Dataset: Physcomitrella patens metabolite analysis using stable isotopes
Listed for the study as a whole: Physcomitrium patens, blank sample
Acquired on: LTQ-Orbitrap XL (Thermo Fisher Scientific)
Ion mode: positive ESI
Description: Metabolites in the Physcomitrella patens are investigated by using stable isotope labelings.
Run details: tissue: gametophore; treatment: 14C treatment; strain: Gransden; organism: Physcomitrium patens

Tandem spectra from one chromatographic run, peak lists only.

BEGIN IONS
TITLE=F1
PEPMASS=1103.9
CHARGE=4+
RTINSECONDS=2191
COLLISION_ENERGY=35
1032.9 26
1065.3 5
1070.1 100
1155.6 14
1156.6 12
1205.3 10
1234.3 13
1235.3 14
1327.3 12
1328.0 9
1376.9 49
1377.8 6
1411.4 7
1426.5 7
END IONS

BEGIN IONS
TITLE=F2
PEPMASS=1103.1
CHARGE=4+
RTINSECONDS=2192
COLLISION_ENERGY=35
1032.5 19
1069.4 100
1070.4 8
1155.2 9
1156.1 11
1204.5 15
1205.3 11
1233.7 10
1234.5 12
1327.0 19
1375.9 36
1376.6 26
1410.5 12
1425.5 9
END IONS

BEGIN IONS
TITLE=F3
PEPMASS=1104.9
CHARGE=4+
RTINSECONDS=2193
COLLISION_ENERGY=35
1033.7 18
1034.5 9
1070.3 28
1071.0 100
1072.1 17
1156.9 10
1157.7 13
1206.6 11
1235.4 8
1236.4 11
1328.4 12
1329.4 17
1377.3 16
1378.4 41
END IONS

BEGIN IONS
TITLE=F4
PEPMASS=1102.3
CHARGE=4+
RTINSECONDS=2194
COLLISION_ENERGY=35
1033.4 34
1070.1 87
1070.8 100
1156.8 22
1157.7 13
1205.6 18
1206.6 12
1235.5 21
1327.9 22
1328.9 27
1377.3 44
1377.9 52
1411.7 15
1426.8 14
END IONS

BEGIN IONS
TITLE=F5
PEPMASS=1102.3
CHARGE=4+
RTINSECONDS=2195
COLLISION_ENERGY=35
1032.8 23
1069.0 9
1069.7 100
1070.6 14
1156.2 13
1156.8 7
1205.4 10
1234.2 10
1235.2 10
1327.6 20
1376.2 24
1376.9 21
1410.9 9
1425.9 13
END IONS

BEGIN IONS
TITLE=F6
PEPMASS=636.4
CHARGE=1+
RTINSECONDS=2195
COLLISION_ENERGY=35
495.4 10
618.4 100
END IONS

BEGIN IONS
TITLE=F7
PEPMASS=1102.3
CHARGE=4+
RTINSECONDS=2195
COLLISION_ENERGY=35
1032.6 13
1033.4 13
1070.0 100
1070.9 10
1117.9 9
1155.6 11
1156.5 13
1205.8 12
1234.6 26
1328.4 12
1376.3 15
1377.1 32
1411.4 9
1426.3 11
END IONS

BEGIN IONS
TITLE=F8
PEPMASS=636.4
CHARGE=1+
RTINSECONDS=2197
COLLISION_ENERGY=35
495.4 12
618.4 100
END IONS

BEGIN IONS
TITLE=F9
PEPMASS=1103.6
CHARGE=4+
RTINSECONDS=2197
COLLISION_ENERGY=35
1033.0 28
1069.3 19
1069.9 100
1155.2 12
1156.4 34
1205.1 18
1206.0 21
1234.3 13
1235.0 23
1327.4 21
1328.3 16
1377.0 76
1411.6 14
1425.8 14
END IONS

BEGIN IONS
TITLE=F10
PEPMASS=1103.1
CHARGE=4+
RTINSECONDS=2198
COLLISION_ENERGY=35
1031.8 11
1032.7 18
1068.5 22
1069.4 100
1070.6 13
1155.9 16
1204.5 12
1205.6 13
1233.7 17
1234.7 13
1327.0 20
1376.0 24
1376.6 28
1409.6 10
END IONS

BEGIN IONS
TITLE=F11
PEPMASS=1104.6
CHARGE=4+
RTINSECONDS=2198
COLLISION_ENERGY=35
1033.5 50
1070.4 96
1071.0 100
1156.4 18
1157.1 26
1206.2 11
1206.9 13
1235.8 22
1236.8 13
1328.8 21
1377.2 35
1378.1 67
1412.5 14
1427.3 21
END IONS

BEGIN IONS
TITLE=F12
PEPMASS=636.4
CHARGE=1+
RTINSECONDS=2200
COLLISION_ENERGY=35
495.4 10
618.4 100
END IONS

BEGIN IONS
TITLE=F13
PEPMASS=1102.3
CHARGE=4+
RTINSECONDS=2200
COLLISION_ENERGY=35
1033.5 17
1070.5 100
1118.1 8
1156.6 11
1157.4 12
1206.1 14
1235.0 13
1235.9 15
1327.8 9
1328.6 14
1377.0 25
1377.9 31
1411.9 7
1426.9 9
END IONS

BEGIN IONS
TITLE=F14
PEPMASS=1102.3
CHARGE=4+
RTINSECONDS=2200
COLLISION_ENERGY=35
1032.7 13
1033.6 15
1069.5 28
1070.3 100
1071.5 11
1156.0 11
1156.9 10
1205.7 14
1235.3 10
1327.3 12
1328.2 18
1376.2 11
1377.0 24
1377.7 24
END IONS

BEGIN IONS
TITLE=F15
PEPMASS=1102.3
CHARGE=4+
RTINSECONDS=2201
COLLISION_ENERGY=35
1032.3 16
1033.3 10
1069.3 100
1084.7 7
1155.3 6
1156.1 8
1204.7 10
1234.4 15
1296.5 7
1326.7 20
1327.5 7
1376.0 34
1411.5 7
1425.1 8
END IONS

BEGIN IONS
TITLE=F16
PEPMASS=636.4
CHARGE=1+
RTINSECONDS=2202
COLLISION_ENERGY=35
495.4 11
617.4 6
618.4 100
619.4 14
END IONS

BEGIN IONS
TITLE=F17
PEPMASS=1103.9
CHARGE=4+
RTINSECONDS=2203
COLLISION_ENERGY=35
1032.8 21
1033.4 12
1070.0 100
1071.2 13
1118.2 12
1156.0 10
1156.8 13
1205.5 10
1327.9 20
1328.7 9
1376.8 29
1377.7 12
1412.0 9
1426.4 8
END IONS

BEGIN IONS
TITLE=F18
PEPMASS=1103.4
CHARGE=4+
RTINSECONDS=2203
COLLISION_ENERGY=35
1032.7 12
1068.9 46
1069.7 100
1084.7 12
1118.1 15
1154.9 21
1156.0 16
1233.8 13
1234.8 19
1326.6 11
1327.6 33
1328.3 12
1376.6 62
1425.9 12
END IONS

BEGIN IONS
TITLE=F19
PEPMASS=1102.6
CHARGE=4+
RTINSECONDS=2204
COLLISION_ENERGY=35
1032.1 21
1068.2 13
1068.9 100
1070.6 12
1155.3 25
1203.2 9
1204.3 17
1205.2 9
1233.6 11
1234.4 15
1326.7 15
1375.7 29
1410.4 12
1424.9 19
END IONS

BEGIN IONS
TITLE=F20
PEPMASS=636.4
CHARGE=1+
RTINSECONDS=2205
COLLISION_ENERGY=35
495.4 11
618.3 100
619.4 16
END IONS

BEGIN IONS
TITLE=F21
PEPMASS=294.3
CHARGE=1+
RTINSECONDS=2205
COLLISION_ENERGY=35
249.0 100
END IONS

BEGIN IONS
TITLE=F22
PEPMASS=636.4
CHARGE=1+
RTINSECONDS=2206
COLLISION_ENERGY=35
496.4 9
619.3 100
END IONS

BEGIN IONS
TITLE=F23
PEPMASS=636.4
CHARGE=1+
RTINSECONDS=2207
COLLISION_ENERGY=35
495.4 11
618.4 100
619.3 7
END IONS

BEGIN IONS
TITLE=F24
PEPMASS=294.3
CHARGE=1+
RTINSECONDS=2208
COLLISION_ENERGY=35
249.0 100
276.1 4
END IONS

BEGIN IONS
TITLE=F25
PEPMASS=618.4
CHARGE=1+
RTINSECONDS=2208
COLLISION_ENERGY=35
221.3 6
222.2 8
223.2 6
362.3 8
363.4 8
380.2 10
381.3 13
382.4 6
526.6 23
527.4 66
528.3 100
584.4 19
601.4 14
602.4 68
END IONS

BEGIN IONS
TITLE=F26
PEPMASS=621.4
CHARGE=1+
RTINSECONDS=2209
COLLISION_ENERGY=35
209.3 6
210.2 5
222.2 12
223.2 8
367.4 5
393.4 5
526.5 7
527.3 29
528.3 80
529.5 100
567.4 8
585.5 16
602.6 19
603.5 76
END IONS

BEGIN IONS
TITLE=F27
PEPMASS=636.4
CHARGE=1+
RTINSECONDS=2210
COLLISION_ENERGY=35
495.4 12
618.3 100
619.4 14
END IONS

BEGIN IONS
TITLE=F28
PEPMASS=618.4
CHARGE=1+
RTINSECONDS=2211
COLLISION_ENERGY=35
208.3 7
209.2 8
222.1 9
223.3 10
226.2 7
234.4 7
363.2 11
380.1 10
382.3 8
526.5 21
527.4 69
528.5 98
584.3 16
602.4 100
END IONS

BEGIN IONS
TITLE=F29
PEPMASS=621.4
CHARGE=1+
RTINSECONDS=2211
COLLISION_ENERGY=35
208.3 6
221.1 6
222.2 11
223.3 9
224.4 8
368.4 6
526.6 14
527.5 34
528.4 78
529.4 100
585.5 18
602.4 9
603.5 93
612.0 6
END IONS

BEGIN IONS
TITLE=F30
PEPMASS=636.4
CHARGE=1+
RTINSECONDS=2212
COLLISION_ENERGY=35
495.3 10
618.4 100
END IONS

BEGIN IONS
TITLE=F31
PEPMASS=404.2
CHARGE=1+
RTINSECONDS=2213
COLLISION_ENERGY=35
386.4 21
387.1 100
END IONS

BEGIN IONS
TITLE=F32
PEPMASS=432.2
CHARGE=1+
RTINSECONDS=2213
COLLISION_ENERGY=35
281.1 8
369.2 7
387.1 100
END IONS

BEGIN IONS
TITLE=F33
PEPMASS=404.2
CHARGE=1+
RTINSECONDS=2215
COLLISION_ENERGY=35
386.3 10
387.0 100
END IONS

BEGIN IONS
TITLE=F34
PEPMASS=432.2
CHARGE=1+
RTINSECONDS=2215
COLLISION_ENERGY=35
267.1 5
281.2 8
369.3 6
387.1 100
END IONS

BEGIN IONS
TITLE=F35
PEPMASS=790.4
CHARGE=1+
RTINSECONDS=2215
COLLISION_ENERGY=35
403.6 24
404.2 18
610.9 23
625.6 14
627.5 47
628.5 16
639.1 13
642.5 19
710.3 23
745.6 15
746.5 14
754.5 36
763.5 15
772.4 100
END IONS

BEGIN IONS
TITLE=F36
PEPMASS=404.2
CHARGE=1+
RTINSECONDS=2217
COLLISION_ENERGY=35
386.9 100
END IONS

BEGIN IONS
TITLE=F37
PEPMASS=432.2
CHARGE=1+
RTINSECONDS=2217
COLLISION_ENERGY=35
267.0 5
281.2 7
369.1 6
387.1 100
END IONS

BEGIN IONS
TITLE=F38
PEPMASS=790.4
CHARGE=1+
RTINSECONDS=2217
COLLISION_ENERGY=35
360.4 17
403.9 20
528.9 13
530.7 13
534.4 13
613.6 14
626.9 12
649.9 18
690.7 18
726.9 16
758.2 47
771.6 32
772.2 100
772.9 23
END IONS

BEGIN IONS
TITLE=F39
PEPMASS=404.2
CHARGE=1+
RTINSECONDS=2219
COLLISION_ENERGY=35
387.0 100
END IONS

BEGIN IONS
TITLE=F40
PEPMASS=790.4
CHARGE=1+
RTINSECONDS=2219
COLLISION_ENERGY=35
245.1 15
386.7 19
403.8 100
418.3 31
424.3 19
490.1 17
495.0 17
512.0 21
628.5 57
629.9 27
653.8 27
660.3 16
699.9 30
772.3 88
END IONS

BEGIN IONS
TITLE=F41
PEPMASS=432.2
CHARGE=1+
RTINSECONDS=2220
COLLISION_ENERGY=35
267.1 4
281.1 8
369.2 6
387.0 100
END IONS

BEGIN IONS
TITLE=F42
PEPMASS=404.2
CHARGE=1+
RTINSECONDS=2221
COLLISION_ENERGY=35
386.6 24
387.2 100
END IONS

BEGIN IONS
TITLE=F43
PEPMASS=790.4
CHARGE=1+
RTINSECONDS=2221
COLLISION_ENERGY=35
313.3 30
381.5 28
403.6 42
404.3 43
451.3 21
513.6 21
530.8 28
600.3 23
628.3 30
672.4 63
697.7 22
731.5 20
772.4 100
790.8 33
END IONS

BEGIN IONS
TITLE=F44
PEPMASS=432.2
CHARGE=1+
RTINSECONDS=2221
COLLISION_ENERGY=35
267.1 4
281.1 9
369.1 5
387.0 100
END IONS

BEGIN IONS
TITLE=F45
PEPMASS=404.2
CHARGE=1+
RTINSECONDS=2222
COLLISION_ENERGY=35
386.9 100
END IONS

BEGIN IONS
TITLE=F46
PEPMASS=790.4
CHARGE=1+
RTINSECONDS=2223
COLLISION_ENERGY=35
269.1 13
271.2 12
357.0 11
404.0 100
432.2 28
479.5 21
495.5 12
509.0 12
510.6 16
621.5 21
654.4 42
746.4 30
754.5 17
772.2 83
END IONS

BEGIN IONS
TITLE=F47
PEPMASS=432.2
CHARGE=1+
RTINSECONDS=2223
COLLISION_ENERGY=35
267.1 5
281.1 10
369.2 7
386.6 12
387.2 100
END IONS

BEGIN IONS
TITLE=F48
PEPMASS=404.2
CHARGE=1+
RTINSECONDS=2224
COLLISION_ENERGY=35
387.0 100
END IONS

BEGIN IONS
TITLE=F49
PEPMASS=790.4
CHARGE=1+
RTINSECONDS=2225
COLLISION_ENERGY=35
352.5 11
387.1 20
403.8 41
547.5 9
597.1 12
650.9 8
704.5 10
724.2 9
735.9 14
746.5 8
747.3 12
758.8 8
772.4 100
781.0 14
END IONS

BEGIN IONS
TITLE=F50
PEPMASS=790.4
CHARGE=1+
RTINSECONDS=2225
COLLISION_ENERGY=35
365.4 11
405.0 19
478.0 13
495.5 10
509.7 11
538.5 14
627.5 13
677.3 10
686.6 13
711.2 13
729.6 14
737.4 15
747.3 16
773.2 100
END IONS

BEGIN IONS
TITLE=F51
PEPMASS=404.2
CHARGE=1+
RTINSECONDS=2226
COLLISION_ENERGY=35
386.4 25
387.1 100
END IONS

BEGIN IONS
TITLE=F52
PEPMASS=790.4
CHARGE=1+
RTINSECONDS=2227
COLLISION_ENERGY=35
281.5 26
329.2 27
386.7 36
403.9 88
546.3 33
586.5 29
625.2 39
649.4 49
730.4 60
731.2 24
760.7 34
771.3 36
772.4 100
773.2 23
END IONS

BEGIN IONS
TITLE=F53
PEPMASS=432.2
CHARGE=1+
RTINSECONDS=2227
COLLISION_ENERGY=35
267.2 4
281.0 9
369.2 6
387.1 100
END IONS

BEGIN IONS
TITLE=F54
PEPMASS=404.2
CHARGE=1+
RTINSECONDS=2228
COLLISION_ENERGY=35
387.0 100
END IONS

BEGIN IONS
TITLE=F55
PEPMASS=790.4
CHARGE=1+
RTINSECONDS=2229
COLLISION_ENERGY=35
404.0 36
495.2 17
516.3 16
616.3 22
625.3 18
627.4 15
653.8 16
674.3 18
740.3 19
754.4 43
761.7 16
763.7 16
771.4 23
772.4 100
END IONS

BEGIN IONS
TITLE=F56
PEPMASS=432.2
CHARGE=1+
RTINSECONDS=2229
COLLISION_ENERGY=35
281.1 8
369.3 7
387.0 100
END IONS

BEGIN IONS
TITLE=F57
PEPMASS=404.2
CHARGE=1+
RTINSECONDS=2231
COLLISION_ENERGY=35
386.4 16
387.0 100
END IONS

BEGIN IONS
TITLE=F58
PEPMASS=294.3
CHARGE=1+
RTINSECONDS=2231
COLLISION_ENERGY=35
249.0 100
END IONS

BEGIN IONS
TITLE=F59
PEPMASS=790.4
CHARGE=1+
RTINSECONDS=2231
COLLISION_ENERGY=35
386.5 12
439.6 11
492.1 13
503.2 14
507.6 11
627.8 11
628.4 25
629.5 12
649.4 16
686.4 11
728.4 11
754.2 26
763.4 19
772.3 100
END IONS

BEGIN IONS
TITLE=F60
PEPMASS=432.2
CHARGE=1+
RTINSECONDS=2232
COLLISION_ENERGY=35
267.0 5
281.1 9
369.2 6
387.1 100
END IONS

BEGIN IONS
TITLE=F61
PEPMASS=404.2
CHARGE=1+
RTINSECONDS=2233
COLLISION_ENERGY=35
387.0 100
END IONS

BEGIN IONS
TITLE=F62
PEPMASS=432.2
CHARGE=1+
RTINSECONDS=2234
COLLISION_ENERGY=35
267.1 4
281.1 9
369.1 6
387.1 100
END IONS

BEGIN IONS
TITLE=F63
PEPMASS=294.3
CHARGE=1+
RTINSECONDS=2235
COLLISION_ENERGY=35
249.0 100
250.1 8
END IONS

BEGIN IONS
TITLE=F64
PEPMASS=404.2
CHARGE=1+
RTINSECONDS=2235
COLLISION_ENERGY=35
386.2 11
387.0 100
END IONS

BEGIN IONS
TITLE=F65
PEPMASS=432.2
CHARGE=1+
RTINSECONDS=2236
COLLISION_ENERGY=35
281.1 9
369.1 7
387.1 100
END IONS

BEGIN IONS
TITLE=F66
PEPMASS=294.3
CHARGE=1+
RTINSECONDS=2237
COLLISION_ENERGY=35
249.1 100
END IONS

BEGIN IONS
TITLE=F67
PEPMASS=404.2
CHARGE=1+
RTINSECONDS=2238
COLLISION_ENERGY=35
386.3 15
387.0 100
END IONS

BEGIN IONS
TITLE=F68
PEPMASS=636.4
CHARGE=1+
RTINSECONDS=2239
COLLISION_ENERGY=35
495.4 10
618.4 100
END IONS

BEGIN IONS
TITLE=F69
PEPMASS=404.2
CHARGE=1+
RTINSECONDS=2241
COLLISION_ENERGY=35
386.9 100
END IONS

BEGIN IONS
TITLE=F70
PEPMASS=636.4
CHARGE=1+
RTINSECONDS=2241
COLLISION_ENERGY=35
495.4 11
618.3 100
END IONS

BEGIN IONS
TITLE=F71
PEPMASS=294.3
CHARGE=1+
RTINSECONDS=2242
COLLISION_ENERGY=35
249.0 100
250.1 8
END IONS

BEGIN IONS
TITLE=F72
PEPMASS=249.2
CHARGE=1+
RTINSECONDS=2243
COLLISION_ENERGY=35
101.0 5
114.9 27
116.0 27
117.0 6
118.1 6
172.5 7
173.3 56
174.1 100
176.1 7
232.1 17
END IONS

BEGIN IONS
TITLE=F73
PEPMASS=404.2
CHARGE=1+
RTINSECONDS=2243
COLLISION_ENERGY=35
386.4 16
387.0 100
END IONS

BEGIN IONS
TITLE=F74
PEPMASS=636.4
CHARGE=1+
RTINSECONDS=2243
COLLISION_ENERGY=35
495.3 10
618.3 100
END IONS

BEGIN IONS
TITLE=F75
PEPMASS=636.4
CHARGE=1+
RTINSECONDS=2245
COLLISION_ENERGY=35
495.4 11
618.3 100
END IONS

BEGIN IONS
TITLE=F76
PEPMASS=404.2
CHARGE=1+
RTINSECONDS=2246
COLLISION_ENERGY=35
386.3 19
387.2 100
END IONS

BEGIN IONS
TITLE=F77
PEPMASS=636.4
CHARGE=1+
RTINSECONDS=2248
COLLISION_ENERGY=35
495.5 12
618.3 100
END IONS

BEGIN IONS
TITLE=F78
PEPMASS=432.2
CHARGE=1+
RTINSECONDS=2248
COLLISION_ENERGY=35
267.1 6
281.1 7
369.2 7
387.1 100
414.3 6
END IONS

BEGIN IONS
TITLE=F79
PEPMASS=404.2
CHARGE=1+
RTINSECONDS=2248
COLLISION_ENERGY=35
386.3 26
387.1 100
END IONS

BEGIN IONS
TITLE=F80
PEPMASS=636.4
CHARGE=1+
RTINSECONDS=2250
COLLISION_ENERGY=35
495.4 10
618.4 100
END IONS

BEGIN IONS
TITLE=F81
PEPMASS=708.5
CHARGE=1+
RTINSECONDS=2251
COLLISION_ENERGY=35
452.4 46
545.5 27
587.1 24
610.0 13
662.5 39
663.5 51
664.2 22
674.2 15
676.3 26
677.0 15
690.3 100
691.6 19
699.7 14
708.3 15
END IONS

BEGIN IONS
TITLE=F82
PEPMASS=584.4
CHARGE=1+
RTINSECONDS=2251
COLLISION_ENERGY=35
218.2 14
237.2 11
255.2 31
275.1 11
297.2 21
345.3 12
347.3 13
360.4 23
367.2 16
373.2 14
441.2 15
492.2 85
548.3 14
566.4 100
END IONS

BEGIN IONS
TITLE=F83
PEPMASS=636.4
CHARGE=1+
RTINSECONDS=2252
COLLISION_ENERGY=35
495.4 13
617.7 16
618.4 100
619.4 19
END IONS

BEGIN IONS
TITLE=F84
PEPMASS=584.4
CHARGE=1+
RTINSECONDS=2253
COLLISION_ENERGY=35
255.2 35
269.3 20
275.4 13
297.2 28
344.5 13
345.4 13
360.2 27
363.3 14
491.9 27
492.5 72
548.5 15
551.5 16
566.5 100
569.5 19
END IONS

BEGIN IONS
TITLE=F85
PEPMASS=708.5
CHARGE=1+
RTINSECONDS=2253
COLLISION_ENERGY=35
452.2 11
496.3 18
498.4 12
546.5 20
563.5 8
589.0 8
618.4 9
646.2 9
649.3 21
663.3 21
671.8 13
676.3 15
690.3 100
691.0 8
END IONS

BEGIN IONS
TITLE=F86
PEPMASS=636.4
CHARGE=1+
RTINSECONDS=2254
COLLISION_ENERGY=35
495.3 13
617.8 19
618.4 100
619.4 17
END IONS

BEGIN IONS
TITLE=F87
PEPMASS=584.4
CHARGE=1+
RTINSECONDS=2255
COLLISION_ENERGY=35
209.3 15
255.2 39
257.2 16
269.0 24
270.3 19
275.2 18
297.2 39
360.3 18
367.2 18
491.6 15
492.4 74
551.4 14
566.3 100
569.3 16
END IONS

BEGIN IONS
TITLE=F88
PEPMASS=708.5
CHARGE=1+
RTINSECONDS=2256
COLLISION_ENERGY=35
452.3 18
496.4 11
610.4 11
644.5 12
647.3 15
661.5 13
662.2 12
663.2 14
664.4 38
675.4 19
676.4 28
689.5 13
690.4 100
699.3 18
END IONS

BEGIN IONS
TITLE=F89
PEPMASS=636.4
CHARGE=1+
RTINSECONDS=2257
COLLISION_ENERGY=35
495.4 11
618.4 100
END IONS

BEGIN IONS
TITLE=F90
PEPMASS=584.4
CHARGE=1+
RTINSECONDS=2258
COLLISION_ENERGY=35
209.2 15
255.3 35
257.2 17
270.3 18
275.2 18
281.3 14
297.3 43
345.4 17
360.2 34
492.3 85
548.4 17
551.3 16
565.8 28
566.4 100
END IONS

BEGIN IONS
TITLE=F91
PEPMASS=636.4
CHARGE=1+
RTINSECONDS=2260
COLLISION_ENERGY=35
495.3 11
618.4 100
END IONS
